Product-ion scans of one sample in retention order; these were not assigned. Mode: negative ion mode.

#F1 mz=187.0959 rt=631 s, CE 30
125.0953:100 187.0956:81 59.0121:9 126.0986:8 99.9240:6 169.0850:6 97.0639:5 115.9186:5 160.0494:4 141.8660:3 141.1259:3 143.1057:3

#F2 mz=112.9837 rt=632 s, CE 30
68.9940:100 69.0326:8 112.9838:7 85.0275:3 72.0070:3

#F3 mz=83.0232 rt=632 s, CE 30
83.0232:100 66.9574:5 67.5183:2 67.5141:2

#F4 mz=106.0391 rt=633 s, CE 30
106.0391:100 65.0127:22 64.0175:10 65.9968:3

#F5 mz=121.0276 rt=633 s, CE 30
121.0276:100 94.0279:17 67.0283:1 108.0197:1 79.0283:1 66.0331:1 93.0326:1

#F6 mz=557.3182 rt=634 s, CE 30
61.9866:100 303.2315:6 255.2314:2 528.2699:2 281.2470:2

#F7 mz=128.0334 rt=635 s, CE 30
128.0334:100 85.0276:10 101.0222:3 82.0279:2

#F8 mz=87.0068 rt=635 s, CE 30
87.0069:100 59.0120:3 59.9832:2 64.0546:2 67.0686:2

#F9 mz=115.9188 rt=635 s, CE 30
115.9188:100 99.9239:48 73.0277:23 74.0227:2 99.0067:2 100.9241:2 98.0231:1 89.0128:1

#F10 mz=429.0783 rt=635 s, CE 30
429.0782:100 79.9555:2 365.1177:2 349.1216:2 80.9631:1

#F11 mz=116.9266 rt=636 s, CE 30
116.9266:100 99.9239:16 73.0277:9 100.9240:2 74.0227:1 99.0069:1 72.0072:1

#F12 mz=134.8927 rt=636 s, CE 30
134.8928:100 92.0235:17 65.0127:2 106.0390:1 93.0265:1 99.9236:1 108.0435:1 93.0324:1 92.0487:1

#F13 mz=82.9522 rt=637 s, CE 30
82.9523:100 66.9575:4

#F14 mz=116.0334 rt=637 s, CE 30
99.9239:100 73.0277:55 116.0331:6 74.0228:5 99.0068:5 89.0124:3 72.0436:2

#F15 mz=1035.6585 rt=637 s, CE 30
255.2317:100 480.3075:91 481.3111:12 224.0679:10 540.3282:10 256.2350:9 78.9572:2 242.0786:2

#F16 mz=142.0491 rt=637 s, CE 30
142.0490:100 116.0236:8 99.0432:7 78.9171:5 108.1270:4 58.0280:4

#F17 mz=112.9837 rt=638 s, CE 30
68.9939:100 69.0325:10 85.0275:8 112.9836:3 71.0230:3 97.9293:2 72.0072:2

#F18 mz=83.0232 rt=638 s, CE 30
83.0232:100 67.5156:4 66.9574:3

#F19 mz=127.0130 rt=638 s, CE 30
127.0130:100 82.0278:49 86.0229:14

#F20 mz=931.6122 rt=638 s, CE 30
436.2815:100 196.0365:22 78.9572:13 437.2848:13 140.0100:11 239.2367:10 375.2286:3

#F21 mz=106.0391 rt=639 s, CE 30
106.0392:100 65.0127:21 64.0175:13 65.9967:2

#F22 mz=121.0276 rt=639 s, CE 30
121.0276:100 94.0280:17 108.0198:1 66.0331:1 61.9866:1 79.0283:1 67.0282:1 65.9968:1

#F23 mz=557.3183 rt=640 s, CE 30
61.9866:100 303.2316:4 255.2314:2

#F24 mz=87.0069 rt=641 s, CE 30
87.0069:100 59.0119:4 83.0211:2

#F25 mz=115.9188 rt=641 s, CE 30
115.9188:100 99.9239:52 73.0277:23 99.0066:3 74.0229:1 98.0229:1

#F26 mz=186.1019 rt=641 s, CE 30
186.1018:100 125.0953:21 170.0706:7 145.0750:2 121.0504:2 59.0120:2 169.0851:1 97.0638:1 141.1262:1 99.9238:1 160.0500:1 143.1057:1

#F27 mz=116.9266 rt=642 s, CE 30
116.9266:100 99.9239:14 73.0277:7 100.9240:2 74.0228:1 99.0069:1

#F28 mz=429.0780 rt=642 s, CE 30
429.0782:100 79.9555:3 365.1178:2 349.1219:2 80.9634:1 93.0324:1 352.0408:1 348.1142:1

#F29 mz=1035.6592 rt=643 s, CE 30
480.3076:100 255.2317:98 481.3109:14 540.3285:11 224.0678:10 256.2350:9

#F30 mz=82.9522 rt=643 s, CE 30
82.9523:100 66.9574:4

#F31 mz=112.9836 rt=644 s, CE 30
68.9939:100 69.0326:11 85.0276:7 97.9293:7 112.9837:7 71.0231:3 72.0072:3

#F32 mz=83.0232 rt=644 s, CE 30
83.0232:100 66.9574:5 67.5152:3

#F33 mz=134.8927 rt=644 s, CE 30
134.8928:100 92.0235:15 99.9235:1 69.0939:1 106.0391:1 65.0127:1 93.0327:1 93.0269:1

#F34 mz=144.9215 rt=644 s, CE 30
101.0590:100 83.0483:83 118.0393:69 115.9188:52 102.0328:8 99.0795:7 81.0327:6 100.9315:6 116.9187:6 59.0119:5 102.0540:4 84.0513:4 119.0419:4 50.0655:4

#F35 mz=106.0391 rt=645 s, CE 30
106.0391:100 65.0127:17 64.0175:12 65.9968:2 64.0049:2

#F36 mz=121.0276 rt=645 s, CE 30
121.0276:100 94.0280:17 108.0197:2 79.0283:1 66.0330:1 93.0326:1 67.0285:1

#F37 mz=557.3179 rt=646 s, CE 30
61.9866:100 303.2315:4

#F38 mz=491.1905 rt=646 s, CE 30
149.0589:100 295.2621:8 150.0622:7 78.9571:4 267.2315:4 281.2474:3 105.0690:2

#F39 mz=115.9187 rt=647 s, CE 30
115.9188:100 99.9239:52 73.0277:21 99.0070:2

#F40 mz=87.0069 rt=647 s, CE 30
87.0069:100 59.9833:2 76.0682:2 55.9412:2

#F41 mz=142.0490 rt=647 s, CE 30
142.0491:100 114.0542:8 116.0237:6 99.0435:5 71.0347:5 78.9171:4

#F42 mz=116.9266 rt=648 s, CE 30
116.9266:100 99.9239:14 73.0277:7 100.9241:2 99.0067:1

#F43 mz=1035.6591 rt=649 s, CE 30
255.2317:100 480.3076:98 481.3109:14 540.3286:11 224.0677:10 256.2349:9 242.0784:2 78.9571:2

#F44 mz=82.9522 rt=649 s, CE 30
82.9523:100 66.9574:5 67.9998:1

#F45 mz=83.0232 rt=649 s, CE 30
83.0232:100 66.9575:5 55.9999:1

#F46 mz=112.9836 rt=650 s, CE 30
68.9939:100 69.0327:10 85.0275:8 112.9835:6 97.9292:3 84.9886:2

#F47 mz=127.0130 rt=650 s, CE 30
127.0130:100 82.0279:40 84.0435:16 99.0068:8 123.9362:7 91.8687:6

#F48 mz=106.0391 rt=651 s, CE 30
106.0392:100 65.0127:18 64.0174:11 96.8388:4 96.8318:2

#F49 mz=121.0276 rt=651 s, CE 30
121.0276:100 94.0280:17 108.0196:1 66.0331:1 67.0283:1 93.0325:1

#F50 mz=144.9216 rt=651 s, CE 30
101.0588:100 83.0484:95 115.9187:66 118.0391:63 102.0327:26 99.0795:19 100.9315:18 81.0327:9 119.0229:7 80.9150:6 116.9186:6 127.0383:5 81.0442:5 78.9169:5

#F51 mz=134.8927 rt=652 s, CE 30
134.8927:100 92.0235:15 99.9239:2 106.0390:1 92.0486:1 108.0440:1 108.0375:1 65.0127:1 93.0271:1

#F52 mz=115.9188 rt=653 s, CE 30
115.9188:100 99.9239:51 73.0277:18 99.0067:2

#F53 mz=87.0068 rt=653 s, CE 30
87.0069:100 67.6897:33 81.7196:2 59.0119:2 60.6731:2

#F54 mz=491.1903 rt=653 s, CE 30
149.0589:100 295.2624:14 150.0621:7 78.9571:5 105.0690:4 267.2318:4 281.2468:3 152.9945:3 196.0362:2

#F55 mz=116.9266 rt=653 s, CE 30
116.9266:100 99.9239:14 73.0277:7 100.9238:2 74.0227:1

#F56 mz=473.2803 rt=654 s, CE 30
473.2807:100 52.5881:4 52.5853:2 61.9864:1

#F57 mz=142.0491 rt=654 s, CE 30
142.0489:100 99.0429:10 116.0235:8 85.0276:7 114.0543:6 113.9243:4 95.0832:4

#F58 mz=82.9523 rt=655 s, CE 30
82.9523:100 66.9575:4

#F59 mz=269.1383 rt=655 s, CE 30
72.9913:100 62.9624:21 195.1374:14 181.1004:7 225.0903:5

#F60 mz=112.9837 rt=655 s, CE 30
68.9939:100 85.0275:10 97.9294:9 69.0329:6 112.9833:4 72.0070:3 71.0232:3

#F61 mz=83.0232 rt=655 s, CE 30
83.0232:100 66.9574:5 67.7390:2 67.7432:2

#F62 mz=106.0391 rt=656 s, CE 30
106.0392:100 65.0127:20 64.0175:11 65.9966:1

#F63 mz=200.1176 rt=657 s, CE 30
200.1176:100 59.0120:3 170.0706:3 139.1106:3 156.1008:2 183.1006:1 184.0864:1

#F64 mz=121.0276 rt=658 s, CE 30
121.0276:100 94.0280:19 108.0197:1 79.0281:1 67.0284:1

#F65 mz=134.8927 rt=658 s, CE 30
134.8927:100 92.0235:20 99.9239:2 65.0127:2 106.0390:1 93.0326:1 93.0269:1 108.0378:1 92.0487:1 109.0387:1

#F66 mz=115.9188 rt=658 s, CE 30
115.9188:100 99.9239:58 73.0277:17 98.0227:2

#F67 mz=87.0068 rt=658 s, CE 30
87.0069:100 59.0119:3

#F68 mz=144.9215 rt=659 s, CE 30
101.0589:100 83.0483:88 115.9188:69 118.0391:52 102.0330:22 99.0794:13 116.9191:6 100.9313:6 81.0326:6 77.0123:5 102.0621:4 78.9168:4 119.0428:4 96.9969:3

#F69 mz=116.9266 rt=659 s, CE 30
116.9266:100 99.9239:16 73.0276:7 100.9239:2 99.0067:1

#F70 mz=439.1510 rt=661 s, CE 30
78.9572:100 140.0099:84 378.2484:51 141.0134:8 377.2457:8 196.0368:4 396.2612:3 80.9614:2

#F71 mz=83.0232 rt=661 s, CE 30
83.0232:100 66.9574:6

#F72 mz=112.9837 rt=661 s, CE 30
68.9939:100 85.0276:8 97.9294:8 69.0326:6 112.9838:3 72.0069:3

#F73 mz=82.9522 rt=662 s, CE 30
82.9523:100 66.9574:4

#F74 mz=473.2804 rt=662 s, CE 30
473.2806:100 205.1582:1 457.2511:1

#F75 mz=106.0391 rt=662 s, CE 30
106.0392:100 65.0127:18 64.0175:11 65.9968:1

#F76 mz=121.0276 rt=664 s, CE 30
121.0276:100 94.0279:17 66.0331:1 108.0197:1 67.0284:1

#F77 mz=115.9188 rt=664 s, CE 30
115.9188:100 99.9239:55 73.0276:21 100.9239:2 89.0126:1

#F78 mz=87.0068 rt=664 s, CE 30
87.0069:100 68.0028:22 59.0120:5 61.0259:2

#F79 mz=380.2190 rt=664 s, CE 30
380.2191:100 196.0364:41 78.9572:32 140.0099:26 183.1737:26 319.1662:6 152.9936:3 184.1774:2 197.0404:1 121.9993:1 181.1578:1

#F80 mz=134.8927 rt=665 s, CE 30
134.8928:100 92.0235:14 106.0390:2 99.9239:2 65.0127:1 108.0375:1 93.0326:1

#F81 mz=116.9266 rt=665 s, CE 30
116.9266:100 99.9239:14 73.0277:5 100.9241:2

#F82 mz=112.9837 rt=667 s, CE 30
68.9939:100 97.9293:9 85.0275:8 112.9836:8 69.0327:7

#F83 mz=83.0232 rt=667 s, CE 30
83.0232:100 66.9574:8 67.5192:5

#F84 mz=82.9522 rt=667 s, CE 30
82.9523:100 66.9574:4

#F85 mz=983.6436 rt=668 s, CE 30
462.2974:100 196.0364:23 78.9572:15 463.3005:14 140.0099:13 265.2524:8 401.2443:3

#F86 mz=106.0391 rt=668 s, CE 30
106.0392:100 65.0127:17 64.0175:10 96.8350:4

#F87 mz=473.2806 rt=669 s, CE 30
473.2806:100 249.1846:2 205.1589:1 457.2499:1 277.2180:1

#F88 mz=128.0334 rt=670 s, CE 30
128.0334:100 85.0276:11 101.0226:5 82.0280:3

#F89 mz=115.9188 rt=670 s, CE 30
115.9188:100 99.9239:57 73.0277:13

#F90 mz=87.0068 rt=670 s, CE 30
87.0069:100 59.0119:3 66.9386:2

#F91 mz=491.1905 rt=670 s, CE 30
149.0589:100 295.2628:46 78.9572:9 196.0360:7 150.0623:6 267.2310:4 152.9938:4 105.0689:4 140.0095:3 295.2282:3 224.0689:2

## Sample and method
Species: Homo sapiens
Time: 72 h pyruvate deprivation
Method: negative mode, HSS T3 reversed phase
Treatment: nicotinamide 10 mM for 6 h, then pyruvate deprivation
Strain: RKO
Material: colorectal cancer cells
Genotype: wild type (negative control shRNA)
Dataset: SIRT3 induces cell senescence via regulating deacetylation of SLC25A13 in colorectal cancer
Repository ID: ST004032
